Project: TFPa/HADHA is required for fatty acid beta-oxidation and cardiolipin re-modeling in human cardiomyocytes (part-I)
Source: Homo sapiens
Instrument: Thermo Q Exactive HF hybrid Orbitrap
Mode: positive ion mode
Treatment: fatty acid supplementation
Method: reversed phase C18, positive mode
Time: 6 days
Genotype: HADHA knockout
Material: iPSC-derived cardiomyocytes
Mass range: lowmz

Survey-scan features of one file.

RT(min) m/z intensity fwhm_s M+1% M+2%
7.51 644.595 3.8e6 5 44 10
7.52 149.023 2.3e7 2 - -
7.59 149.023 2.7e7 6 9 -
7.60 163.133 3.6e6 19 - -
7.64 149.023 3.0e7 4 9 -
7.73 149.023 2.6e7 4 9 -
7.75 269.226 2.1e7 5 21 2
7.79 131.162 2.9e6 21 - -
7.80 149.023 2.5e7 4 - -
7.87 163.133 3.6e6 3 - -
7.90 149.023 3.1e7 8 9 -
7.93 163.133 3.4e6 16 - -
7.97 149.023 2.7e7 2 - -
8.00 141.000 3.2e6 30 - -
8.04 149.023 3.3e7 5 9 -
8.08 149.023 2.5e7 2 9 -
8.10 131.162 2.8e6 35 - -
8.14 141.000 2.9e6 7 - -
8.15 650.645 3.9e6 5 50 12
8.15 672.626 3.7e6 5 46 -
8.18 149.023 2.6e7 5 9 -
8.28 149.023 2.5e7 6 9 -
8.30 141.000 2.8e6 12 - -
8.40 149.023 3.4e7 6 - -
8.40 301.141 1.9e7 76 18 -
8.40 269.226 5.5e6 5 21 -
8.40 413.266 4.3e6 76 - -
8.46 163.133 3.6e6 20 - -
8.49 141.000 2.7e6 5 - -
8.56 141.000 3.2e6 2 - -
8.60 149.023 3.3e7 9 9 -
8.74 149.023 3.3e7 6 8 -
8.81 131.162 3.0e6 41 - -
8.82 163.133 3.7e6 59 - -
8.87 882.733 1.7e7 4 68 23
8.88 149.023 3.2e7 10 - -
8.90 599.503 8.9e6 5 41 9
8.93 149.023 3.0e7 3 - -
9.00 149.023 3.0e7 5 - -
9.07 149.023 2.8e7 2 - -
9.09 149.023 3.1e7 5 - -
9.09 301.141 9.9e6 14 16 -
9.11 141.000 3.5e6 37 - -
9.15 131.162 2.9e6 7 - -
9.18 150.027 2.6e6 2 - -
9.20 149.023 3.2e7 6 9 -
9.22 601.519 3.2e6 5 49 13
9.23 599.503 3.3e6 6 43 -
9.28 141.000 3.3e6 11 - -
9.28 880.718 3.0e7 4 67 23
9.29 863.691 7.4e6 4 63 24
9.29 885.673 4.5e6 4 71 22
9.31 149.023 3.0e7 5 - -
9.39 149.023 4.1e7 6 9 -
9.39 301.141 1.1e7 14 18 2
9.39 413.266 2.6e6 14 27 -
9.44 792.708 2.7e6 5 54 16
9.51 920.770 4.1e6 8 69 29
9.51 131.162 3.3e6 20 - -
9.53 149.023 3.8e7 5 9 -
9.54 844.739 6.4e6 8 64 22
9.54 894.755 3.4e6 8 63 -
9.55 141.000 3.2e6 19 - -
9.58 818.723 4.1e6 10 56 -
9.59 870.754 7.4e6 6 59 -
9.67 131.162 3.0e6 10 - -
9.68 149.023 3.5e7 8 - -
9.75 946.786 3.3e6 6 67 -
9.76 149.023 3.8e7 3 9 1
9.76 380.279 3.4e6 163 - -
9.83 768.707 2.9e6 5 49 15
9.84 131.162 3.3e6 10 - -
9.85 794.723 8.0e6 6 57 17
9.85 902.729 3.0e6 6 36 -
9.87 149.023 3.2e7 5 - -
9.88 901.725 4.4e6 7 - -
9.88 922.786 2.8e7 5 67 24
9.88 896.770 2.5e7 5 60 19
9.88 948.801 8.8e6 5 72 30
9.88 927.741 4.8e6 6 67 23
9.91 820.739 2.2e7 7 55 17
9.91 825.694 4.1e6 6 53 18
9.92 149.023 3.2e7 5 - -
9.93 131.162 3.2e6 8 - -
9.97 846.755 4.4e7 6 61 19
9.97 851.710 6.7e6 5 59 19
9.97 916.833 3.2e6 5 60 24
9.99 872.770 8.4e7 5 62 21
9.99 877.725 9.8e6 6 62 18
9.99 942.848 5.5e6 5 61 26
9.99 956.864 2.7e6 5 65 24
10.00 898.786 5.8e7 5 - -
10.00 900.792 1.3e7 5 24 -
10.02 899.789 3.7e7 5 - -
10.03 968.864 3.6e6 5 77 -
10.04 903.741 8.2e6 8 63 22
10.04 163.133 3.2e6 59 - -
10.07 149.023 2.9e7 6 - -
10.09 974.817 3.4e6 6 74 32
10.12 131.162 3.4e6 11 - -
10.14 301.141 5.3e6 10 20 2
10.22 149.023 2.9e7 3 - -
10.23 898.786 8.8e7 5 64 21
10.23 872.770 3.7e7 4 62 -
10.23 950.817 2.2e7 6 71 28
10.23 903.741 9.2e6 5 62 21
10.23 929.756 7.3e6 7 74 23
10.23 968.864 4.6e6 5 70 23
10.23 927.812 4.3e6 5 - -
10.23 955.772 2.6e6 7 70 25
10.25 924.801 7.3e7 6 69 24
10.25 994.879 3.6e6 6 73 -
10.28 796.739 2.2e7 4 54 18
10.28 131.162 3.3e6 11 - -
10.30 892.832 6.5e6 6 57 22
10.31 822.754 8.4e7 6 56 17
10.31 827.710 6.2e6 5 57 20
10.31 906.847 2.6e6 5 65 21
10.34 853.725 1.0e7 4 58 19
10.34 932.863 4.6e6 5 62 23
10.35 848.770 2.4e8 5 58 19
10.35 918.848 1.5e7 5 64 23
10.39 874.786 3.3e8 5 61 19
10.39 900.801 1.7e8 5 63 22
10.39 944.864 1.7e7 6 66 22
10.39 879.740 1.1e7 7 66 22
10.39 958.879 5.0e6 6 74 29
10.39 218.692 3.5e6 5 18 -
10.39 984.895 2.9e6 7 - -
10.40 970.879 9.3e6 6 63 23
10.42 976.833 4.1e6 7 77 -
10.45 905.757 9.3e6 9 65 24
10.47 149.023 3.0e7 6 - -
10.50 149.023 3.8e7 13 9 -
10.50 141.000 3.4e6 49 8 5
10.50 163.133 3.3e6 44 - -
10.50 836.770 2.9e6 5 54 17
10.53 931.772 7.0e6 14 63 24
10.53 996.895 2.6e6 7 - -
10.58 952.833 2.6e7 6 71 26
10.58 957.788 3.7e6 9 66 26
10.62 301.141 3.4e6 12 18 -
10.63 978.848 5.1e6 12 81 34
10.63 131.162 3.2e6 7 - -
10.67 926.817 5.8e7 6 63 -
10.68 829.725 2.9e6 3 61 15
10.69 855.741 8.5e6 5 56 18
10.69 894.848 7.4e6 4 58 18
10.70 824.770 1.1e8 4 56 18
10.70 934.878 6.4e6 6 58 19
10.71 212.699 2.7e6 5 16 -
10.71 850.786 4.3e8 5 58 18
10.71 920.864 2.2e7 5 63 20
10.71 212.693 4.5e6 5 16 -
10.71 212.943 2.7e6 5 - -
10.73 877.804 3.0e8 6 33 -
10.73 577.518 5.3e6 5 - -
10.73 551.503 4.4e6 5 - -
10.73 219.447 3.2e6 6 - -
10.74 219.203 3.0e6 6 19 -
10.75 876.801 4.8e8 6 - -
10.75 946.879 2.0e7 6 63 22
10.75 879.811 2.0e7 6 18 2
10.75 881.756 1.1e7 7 59 -
10.75 960.894 6.0e6 6 62 24
10.75 219.196 5.0e6 6 - -
10.78 902.817 2.0e8 5 64 22
10.78 972.895 1.1e7 5 71 21
10.78 884.806 3.2e6 6 56 20
10.78 910.823 3.0e6 6 66 28
10.78 986.910 2.7e6 7 75 27
10.79 149.023 2.7e7 3 - -
10.80 141.000 3.5e6 29 - -
10.83 907.772 7.6e6 8 62 23
10.83 858.791 2.6e6 5 64 -
10.88 928.832 5.0e7 7 66 22
10.88 933.788 6.2e6 7 68 -
10.89 998.911 2.7e6 7 69 22
10.91 869.833 7.7e6 4 58 -
10.92 954.848 2.4e7 6 70 26
10.92 834.791 9.9e6 4 59 19
10.92 860.807 6.5e6 4 61 22
10.92 959.804 3.7e6 7 70 28
10.92 864.801 3.2e6 5 61 15
10.92 808.775 3.0e6 6 59 16
10.92 980.864 4.3e6 9 81 37
10.92 839.747 2.6e6 4 53 17
10.98 131.162 3.5e6 10 - -
10.98 150.027 3.1e6 7 8 -
11.00 131.162 3.3e6 9 - -
11.01 149.023 3.9e7 8 - -
11.02 301.141 7.5e6 7 - -
11.08 857.757 2.8e6 6 62 17
11.10 852.801 6.5e7 4 60 18
11.10 883.772 6.9e6 7 65 19
11.10 922.879 4.8e6 4 60 24
11.10 962.910 3.6e6 6 74 24
11.10 912.838 3.0e6 5 66 21
11.10 886.822 2.6e6 6 55 -
11.11 878.817 1.7e8 5 61 19
